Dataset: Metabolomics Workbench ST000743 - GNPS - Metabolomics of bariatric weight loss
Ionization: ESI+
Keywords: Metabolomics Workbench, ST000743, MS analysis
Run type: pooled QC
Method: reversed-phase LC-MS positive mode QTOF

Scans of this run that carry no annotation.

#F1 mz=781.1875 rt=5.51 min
184.0725  100%
185.0758  10%
781.1960  80%

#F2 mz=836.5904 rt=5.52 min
165.0894  5%
184.0764  11%
429.3692  10%
776.5142  17%
777.4619  5%
777.5867  5%
778.5042  10%
778.5420  100%

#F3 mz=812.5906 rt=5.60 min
184.0714  12%
754.5367  100%
812.5897  51%

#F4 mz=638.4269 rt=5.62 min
88.1122  7%
335.1747  5%
509.1842  21%
565.2429  14%
621.3077  100%

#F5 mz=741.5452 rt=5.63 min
184.0725  2%
558.4832  11%
682.4814  15%
723.5491  1%
730.5426  2%
739.2020  1%
741.5436  100%

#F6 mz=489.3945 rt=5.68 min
131.0837  4%
149.0978  3%
165.0898  4%
177.0898  11%
191.1406  3%
401.3730  4%
429.3722  62%
489.3951  100%

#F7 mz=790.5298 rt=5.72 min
184.0735  21%
619.4756  17%
703.5611  14%
719.4528  10%
719.4871  10%
732.5458  57%
743.4603  23%
757.5588  10%
778.5417  100%
779.5262  11%

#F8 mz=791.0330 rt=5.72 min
596.4912  11%
619.4610  10%
620.4684  13%
703.5754  23%
743.4771  10%
760.0095  11%
778.5217  36%
778.5540  38%
779.5350  100%
791.0411  95%

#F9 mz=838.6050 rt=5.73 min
184.0724  10%
780.5535  100%
838.6040  27%

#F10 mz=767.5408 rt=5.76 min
184.0735  9%
584.4758  3%
626.5089  5%
708.4740  3%
708.4950  3%
719.4507  2%
725.5553  3%
726.5615  4%
756.5535  18%
767.5483  100%

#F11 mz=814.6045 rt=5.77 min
184.0728  11%
756.5545  100%
814.6031  28%

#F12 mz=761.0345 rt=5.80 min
184.0730  18%
703.5704  100%
761.0374  70%

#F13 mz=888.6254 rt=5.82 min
184.0740  6%
627.5322  11%
628.5372  59%
830.5699  100%

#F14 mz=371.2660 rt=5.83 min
93.0694  5%
111.0419  5%
118.9224  5%
162.9441  37%
222.0263  6%
259.1829  6%
264.2676  22%
354.3884  9%
362.2632  43%
371.2661  100%

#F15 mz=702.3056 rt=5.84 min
184.0740  100%
185.0770  12%
371.0887  5%
685.4792  4%
685.5392  8%

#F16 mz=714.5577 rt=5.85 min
184.0732  32%
542.4946  16%
573.4876  74%
666.4855  35%
703.5751  100%

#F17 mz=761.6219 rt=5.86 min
184.0729  22%
703.5748  100%
761.6208  27%

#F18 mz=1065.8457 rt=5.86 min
184.0736  13%
666.4849  5%
703.5715  100%
725.5596  71%
1065.8486  55%

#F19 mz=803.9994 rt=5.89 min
184.0730  42%
599.5065  8%
620.4682  18%
621.4832  38%
744.4682  17%
745.4780  41%
745.5544  100%
782.5664  28%
783.5709  37%
784.5717  18%

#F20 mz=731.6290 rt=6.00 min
184.0730  100%
185.0759  40%
186.0771  16%
713.5812  8%

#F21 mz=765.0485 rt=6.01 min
184.0735  75%
568.5151  16%
623.4995  72%
624.5078  100%
692.4961  19%
706.5367  52%
706.5835  18%
707.5453  27%
751.5827  90%
765.0481  34%

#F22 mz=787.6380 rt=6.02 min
184.0731  24%
729.5864  100%

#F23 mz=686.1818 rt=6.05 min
149.0229  8%
223.0649  12%
279.1579  9%
281.0517  23%
297.0839  10%
355.0682  59%
371.1009  39%
391.2856  25%
429.0908  15%
686.1824  100%

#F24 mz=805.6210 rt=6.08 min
184.0727  29%
622.4873  3%
746.4814  3%
782.5662  2%
805.6180  100%

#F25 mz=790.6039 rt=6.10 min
184.0730  20%
732.5536  100%

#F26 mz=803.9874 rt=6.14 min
184.0721  56%
185.0748  6%
621.4839  17%
745.4752  17%
782.5691  78%
783.5687  100%
784.5761  33%

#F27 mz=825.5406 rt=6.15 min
184.0718  62%
478.3283  16%
550.3397  15%
765.6010  17%
766.5587  49%
767.5485  18%
767.5807  51%
783.5938  13%
808.6041  17%
809.5764  100%

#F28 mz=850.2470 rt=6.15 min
281.0521  7%
341.0189  8%
355.0701  28%
371.1022  23%
429.0889  11%
445.1183  14%
503.1056  3%
519.1423  3%
815.2119  14%
850.2484  100%

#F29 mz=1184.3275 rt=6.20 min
621.4973  13%
745.4629  11%
780.5560  6%
782.5656  54%
783.5939  5%
804.5511  100%
805.5414  10%
805.5773  5%
1184.3234  32%

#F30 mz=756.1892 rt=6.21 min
184.0717  100%
185.0732  5%
738.5913  11%

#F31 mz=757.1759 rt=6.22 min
125.0002  4%
184.0715  100%
185.0758  12%

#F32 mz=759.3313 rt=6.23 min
86.0974  4%
124.9998  10%
184.0723  100%
185.0748  35%
757.1515  10%

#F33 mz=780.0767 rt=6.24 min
184.0727  40%
185.0756  4%
575.4999  6%
597.4791  28%
721.4714  37%
758.5677  56%
759.5702  100%
760.5745  48%

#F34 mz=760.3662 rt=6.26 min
124.9997  7%
184.0723  100%
185.0753  48%
186.0769  23%
758.1487  8%

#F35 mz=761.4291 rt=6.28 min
184.0728  100%
185.0758  48%
186.0772  36%
187.0800  5%
759.1484  6%

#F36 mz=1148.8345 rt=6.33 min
184.0727  7%
721.4690  9%
746.5647  8%
758.5679  100%
759.5754  25%
780.5492  78%
781.5563  38%
782.6132  5%
808.5728  13%
1148.8313  70%

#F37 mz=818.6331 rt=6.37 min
184.0729  34%
759.5759  11%
760.5736  100%
806.5695  7%

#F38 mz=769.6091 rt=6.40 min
184.0730  14%
579.5281  14%
580.5373  100%
628.5258  10%
752.5527  9%
769.6018  77%

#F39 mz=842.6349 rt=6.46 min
184.0730  10%
784.5839  100%
842.6356  22%

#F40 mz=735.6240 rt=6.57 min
124.9997  5%
184.0724  100%
185.0754  35%
733.2219  8%

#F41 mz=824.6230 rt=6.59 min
184.0721  31%
185.0750  5%
766.5708  100%

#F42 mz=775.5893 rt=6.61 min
184.0724  52%
185.0760  16%
186.0770  12%
385.2729  90%
386.2767  100%
390.2777  49%
391.2789  41%
509.2801  7%
634.5227  59%
757.5344  7%

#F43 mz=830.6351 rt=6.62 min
184.0736  14%
647.4995  5%
771.4823  7%
772.5823  100%

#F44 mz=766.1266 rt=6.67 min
184.0729  67%
580.5291  4%
625.5191  100%
707.4982  6%
760.5812  14%

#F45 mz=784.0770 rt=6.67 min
184.0733  100%
724.4949  6%

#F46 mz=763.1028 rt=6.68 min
125.0000  4%
184.0733  100%
185.0763  33%
186.0778  16%

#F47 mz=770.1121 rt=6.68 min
184.0734  100%
185.0764  14%
760.5809  66%
761.5884  95%
762.5914  41%

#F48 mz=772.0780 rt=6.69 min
184.0730  77%
185.0773  7%
599.5017  10%
600.5076  7%
723.4929  16%
724.4924  13%
760.5840  100%
761.5883  98%
772.0750  29%

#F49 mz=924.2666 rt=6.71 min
281.0515  5%
341.0193  6%
355.0705  21%
371.1004  19%
429.0874  20%
445.1204  13%
503.1104  3%
519.1365  3%
889.2372  12%
924.2684  100%

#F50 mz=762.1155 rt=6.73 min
124.9999  5%
184.0730  100%
185.0760  24%

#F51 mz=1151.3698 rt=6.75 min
184.0709  7%
723.4927  11%
760.5852  82%
761.5797  13%
782.5624  100%
783.5720  8%
834.5942  13%

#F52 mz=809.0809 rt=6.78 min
184.0728  100%
625.5162  11%
626.5195  9%
749.5042  11%
750.5190  13%
760.5855  7%
761.5881  5%
782.5600  7%
783.5712  6%
809.0770  7%

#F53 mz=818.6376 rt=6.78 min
184.0731  30%
760.5847  100%

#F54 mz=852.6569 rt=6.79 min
184.0727  11%
794.6080  100%
852.6559  38%

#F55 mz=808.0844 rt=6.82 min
184.0735  52%
185.0774  5%
603.5464  4%
625.5121  19%
749.4885  9%
749.5146  14%
749.5506  6%
786.5986  62%
787.6006  100%
788.6092  38%

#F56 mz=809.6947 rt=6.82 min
184.0728  100%
626.5200  4%
750.5090  6%
786.5943  7%
791.6376  7%

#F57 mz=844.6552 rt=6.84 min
184.0728  11%
786.6000  100%
844.6437  33%

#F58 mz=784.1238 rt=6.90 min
184.0731  100%
185.0758  5%

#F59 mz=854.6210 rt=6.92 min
184.0729  11%
794.6072  1%
796.6184  18%
836.6142  1%
854.6221  100%

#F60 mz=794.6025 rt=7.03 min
184.0731  15%
653.5508  40%
794.5983  100%

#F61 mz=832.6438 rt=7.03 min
184.0739  14%
649.5167  26%
773.5054  31%
774.6006  100%

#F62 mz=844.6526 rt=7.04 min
184.0727  13%
786.5999  100%

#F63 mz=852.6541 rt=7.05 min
184.0734  15%
574.5151  31%
770.5933  4%
793.4996  30%
794.6027  100%
852.6600  60%

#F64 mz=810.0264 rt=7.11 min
184.0726  100%
750.5155  5%

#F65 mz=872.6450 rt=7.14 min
184.0721  12%
813.6168  5%
814.6224  44%
872.6534  100%

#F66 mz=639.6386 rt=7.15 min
88.1138  21%
264.2664  5%
283.2657  6%
284.2648  6%
311.2913  4%
510.1939  5%
534.5236  10%
552.5248  5%
622.3278  12%
639.6349  100%

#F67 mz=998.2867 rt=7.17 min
281.0502  7%
341.0183  7%
355.0702  21%
371.1008  24%
429.0882  18%
445.1192  17%
503.1059  10%
519.1354  4%
963.2492  16%
998.2858  100%

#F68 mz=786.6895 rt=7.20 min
124.9996  5%
184.0727  100%
185.0756  28%
768.6454  11%
784.1261  9%

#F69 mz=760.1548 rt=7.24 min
184.0729  100%
185.0754  8%

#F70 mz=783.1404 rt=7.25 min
184.0726  100%
185.0731  7%
641.5377  6%
641.5655  9%
642.5602  10%
723.5419  12%
723.5669  5%
781.0498  5%

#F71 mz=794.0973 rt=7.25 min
184.0731  100%
653.5503  72%
735.5150  4%
780.5652  4%
794.0883  15%

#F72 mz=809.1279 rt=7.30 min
184.0740  100%
185.0774  9%
625.5736  61%
749.5673  57%
750.5337  11%
750.5629  23%
750.5906  11%
785.6570  11%
788.6148  9%
809.1170  43%

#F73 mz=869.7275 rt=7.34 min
184.0728  13%
811.5938  6%
811.6641  100%
869.7167  24%

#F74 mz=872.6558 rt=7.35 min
184.0728  12%
814.6261  52%
872.6507  100%

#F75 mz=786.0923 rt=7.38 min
184.0730  100%

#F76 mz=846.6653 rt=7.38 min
184.0728  11%
788.6147  100%
846.6561  38%

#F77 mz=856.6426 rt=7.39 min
184.0726  10%
797.5120  1%
798.6312  11%
853.9059  1%
856.6407  100%

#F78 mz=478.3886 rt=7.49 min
88.1132  100%
396.4335  9%

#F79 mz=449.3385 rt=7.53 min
59.0631  64%
222.0162  9%
410.3017  4%
419.2993  3%
419.3184  20%
449.3332  100%

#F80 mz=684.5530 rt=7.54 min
339.2889  36%
498.2765  10%
554.3359  7%
555.3444  11%
610.3925  9%
611.3949  7%
611.4142  10%
649.5197  15%
667.4659  100%
684.5624  58%

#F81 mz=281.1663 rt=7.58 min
121.0287  4%
149.0218  46%
150.0253  66%
151.0275  100%
206.0895  8%
207.0913  16%
281.1650  24%

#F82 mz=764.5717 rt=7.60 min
101.1061  1%
102.1278  11%
184.0719  2%
185.0747  1%
495.2731  1%
551.3239  1%
579.5314  4%
607.3851  2%
663.4500  10%
764.5755  100%

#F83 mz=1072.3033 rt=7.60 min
281.0511  6%
341.0169  6%
355.0685  20%
371.1006  19%
429.0879  14%
445.1197  15%
503.1059  7%
519.1362  3%
1037.2687  17%
1072.3063  100%

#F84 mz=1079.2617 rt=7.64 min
225.0563  2%
355.0844  3%
356.0691  2%
358.0684  4%
359.0757  2%
432.1019  1%
837.6544  2%
1044.3130  12%
1079.2646  100%

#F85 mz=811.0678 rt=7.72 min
184.0732  15%
626.5867  8%
627.5826  61%
750.5758  7%
751.5787  100%
752.5797  9%

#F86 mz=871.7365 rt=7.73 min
184.0729  14%
813.6825  100%
871.7332  18%

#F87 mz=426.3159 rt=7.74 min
86.0953  1%
162.9465  14%
184.0709  2%
222.0237  4%
264.2665  11%
342.1655  1%
405.3130  3%
417.3150  6%
417.3338  1%
426.3205  100%

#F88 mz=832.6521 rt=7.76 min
184.0734  14%
630.6222  3%
649.5161  7%
652.6273  7%
670.6301  15%
691.5996  5%
773.5137  9%
774.6373  76%
832.6628  100%

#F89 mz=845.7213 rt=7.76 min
184.0728  16%
787.6677  100%
845.7177  20%

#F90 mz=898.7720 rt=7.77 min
86.0977  2%
184.0724  13%
198.0874  1%
715.5941  1%
813.6833  10%
827.7000  2%
839.1068  1%
839.5903  6%
840.6611  20%
898.7736  100%

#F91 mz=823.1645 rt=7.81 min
184.0726  28%
626.5840  14%
652.5945  19%
750.5730  24%
751.5793  18%
776.5861  23%
777.6072  13%
809.6442  94%
810.6537  100%
823.1628  54%

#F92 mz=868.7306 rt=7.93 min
184.0721  16%
792.6748  4%
808.6943  7%
810.6008  100%

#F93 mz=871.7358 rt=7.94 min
184.0718  12%
813.6824  100%
871.7315  19%

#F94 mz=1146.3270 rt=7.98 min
281.0501  4%
341.0171  4%
355.0692  15%
371.1007  15%
429.0879  14%
445.1194  12%
503.1053  5%
519.1362  3%
1111.2882  16%
1146.3219  100%

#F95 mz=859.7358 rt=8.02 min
184.0733  17%
801.6849  100%
859.7329  25%

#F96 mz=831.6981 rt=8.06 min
184.0718  14%
185.0716  1%
668.6548  1%
669.6616  2%
772.4791  1%
813.6552  1%
820.6456  1%
823.6567  1%
831.6915  100%

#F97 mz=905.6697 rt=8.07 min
640.5848  4%
640.6075  5%
764.5877  8%
764.6150  5%
823.6617  91%
905.6694  100%

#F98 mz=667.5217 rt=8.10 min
59.0632  4%
365.3033  2%
366.3051  2%
368.3163  2%
565.5960  2%
631.6155  2%
632.5488  11%
649.6207  5%
650.6402  3%
667.5289  100%

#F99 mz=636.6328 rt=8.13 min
59.0633  7%
250.2593  9%
264.2650  28%
264.2836  7%
337.2800  6%
600.6150  11%
601.5223  7%
618.6169  100%
618.6613  6%
619.5938  6%

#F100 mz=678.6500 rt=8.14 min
59.0620  5%
381.2924  2%
573.4667  3%
573.4996  6%
580.5458  7%
620.5907  3%
643.5732  3%
661.4346  3%
661.4571  3%
678.6470  100%

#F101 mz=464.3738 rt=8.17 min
74.0984  100%
88.1133  10%
207.0344  10%
341.0176  9%
413.8162  7%
429.0993  14%
431.0818  7%
447.1127  11%
447.4022  11%
464.3679  98%

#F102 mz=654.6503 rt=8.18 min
59.0634  10%
184.0721  4%
487.2957  5%
591.5932  12%
595.5777  5%
619.5522  14%
637.3035  8%
637.5717  6%
654.6504  100%

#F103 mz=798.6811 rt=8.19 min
149.0265  12%
184.0704  30%
264.2670  13%
391.2854  61%
618.5973  10%
618.6228  46%
636.6348  10%
739.5302  10%
739.5693  31%
780.6708  100%

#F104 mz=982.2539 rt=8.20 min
266.9990  2%
281.0511  4%
297.0864  1%
341.0160  4%
355.0682  14%
371.1019  16%
429.0886  7%
445.1200  10%
503.1110  1%
982.2556  100%

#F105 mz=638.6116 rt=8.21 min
236.2378  7%
264.2649  12%
339.2873  51%
341.3110  15%
590.5928  7%
602.5814  27%
603.5314  100%
603.5665  13%
620.6047  56%
621.3145  15%

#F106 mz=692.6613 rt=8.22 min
59.0622  9%
301.1418  15%
302.1452  8%
413.2624  27%
414.2715  48%
616.6096  5%
692.6643  100%

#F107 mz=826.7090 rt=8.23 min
184.0728  36%
654.6204  14%
767.6102  7%
778.6039  25%
815.6976  100%
816.7025  9%

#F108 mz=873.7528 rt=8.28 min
184.0726  13%
815.6975  100%
873.7488  21%

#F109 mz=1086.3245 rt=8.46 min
355.0702  100%
371.1063  95%
429.0826  32%
445.1211  63%
503.1041  45%
519.1418  24%
852.7165  26%
1037.2588  59%
1037.2933  57%
1069.6549  23%

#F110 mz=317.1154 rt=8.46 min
59.0584  2%
88.1093  2%
256.9585  6%
256.9808  1%
317.1133  100%

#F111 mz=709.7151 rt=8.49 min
59.0628  2%
88.1134  19%
282.2763  2%
552.3041  2%
604.6032  16%
608.4038  3%
622.6183  3%
664.4568  2%
692.4786  4%
709.7109  100%

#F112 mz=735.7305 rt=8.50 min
88.1129  14%
184.0736  6%
264.2677  2%
282.2763  3%
339.2839  2%
610.2379  1%
630.6176  14%
648.6298  3%
648.6528  2%
735.7330  100%

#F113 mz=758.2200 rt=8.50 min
147.0647  2%
184.0721  7%
221.0846  3%
281.0500  14%
341.0159  7%
355.0686  5%
415.0333  5%
429.0887  9%
503.1075  13%
758.2232  100%

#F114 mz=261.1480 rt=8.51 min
98.9764  100%
99.9870  5%
201.0557  39%
226.1724  7%

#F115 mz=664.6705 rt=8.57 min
59.0621  5%
278.2853  6%
279.2867  8%
495.2718  8%
496.2688  18%
551.3217  6%
552.3318  22%
608.3912  26%
646.6422  50%
664.6637  100%

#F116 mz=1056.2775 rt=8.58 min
266.9984  1%
281.0514  3%
341.0161  3%
355.0691  11%
371.0994  15%
429.0890  7%
445.1202  9%
503.1044  2%
519.1425  2%
1056.2734  100%

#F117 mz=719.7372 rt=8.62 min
88.1143  32%
184.0690  7%
184.0763  7%
185.0843  12%
441.2926  10%
618.6302  21%
632.6331  9%
660.6172  12%
701.6029  29%
719.7320  100%

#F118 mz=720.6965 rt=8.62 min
59.0622  3%
88.1133  1%
184.0734  2%
442.3051  1%
579.5340  20%
619.6065  2%
632.6516  1%
644.6245  2%
703.4738  6%
720.6944  100%
